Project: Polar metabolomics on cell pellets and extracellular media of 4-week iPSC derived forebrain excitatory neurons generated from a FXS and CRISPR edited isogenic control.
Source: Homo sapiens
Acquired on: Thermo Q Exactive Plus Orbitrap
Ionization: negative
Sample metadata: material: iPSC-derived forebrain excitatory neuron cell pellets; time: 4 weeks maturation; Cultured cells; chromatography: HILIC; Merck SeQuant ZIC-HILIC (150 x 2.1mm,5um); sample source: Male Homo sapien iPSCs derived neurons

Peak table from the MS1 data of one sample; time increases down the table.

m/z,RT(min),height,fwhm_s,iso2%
317.140,1.94,4.1e5,9,-
788.546,1.94,3.5e5,14,-
768.557,1.94,3.1e5,32,-
269.249,1.94,3.0e5,13,-
724.530,1.94,2.4e5,24,-
742.541,1.94,2.2e5,27,-
714.510,1.94,2.1e5,14,-
485.283,1.94,2.1e5,11,-
778.578,1.94,1.5e5,32,-
333.171,1.94,1.4e5,10,-
738.511,1.94,1.4e5,9,-
392.761,1.94,1.2e5,10,-
369.301,1.94,1.2e5,13,-
429.374,1.94,8.3e4,10,-
431.200,1.94,5.9e4,7,-
367.358,1.94,5.4e4,10,-
269.132,1.95,4.4e5,9,-
299.027,1.95,8.3e4,17,-
241.063,1.95,5.9e4,14,-
563.525,1.95,5.8e4,16,-
534.490,1.95,5.7e4,14,-
365.197,1.95,5.3e4,13,-
842.556,1.97,2.2e5,19,-
870.588,1.97,2.1e5,20,-
753.565,1.97,1.4e5,30,-
740.525,1.97,1.4e5,13,-
298.046,1.97,1.3e5,15,-
508.474,1.97,7.3e4,13,-
373.045,1.97,5.6e4,14,-
406.271,1.97,5.4e4,10,-
253.217,1.97,4.0e5,29,46
297.244,1.97,3.3e5,13,-
279.233,1.97,9.7e4,21,-
267.233,1.97,9.6e4,13,-
698.514,1.97,8.6e4,27,-
291.200,1.97,7.0e4,10,-
509.289,1.97,6.1e4,9,-
473.400,1.97,5.9e4,13,-
273.150,1.97,5.8e4,13,-
686.477,1.97,5.3e4,19,-
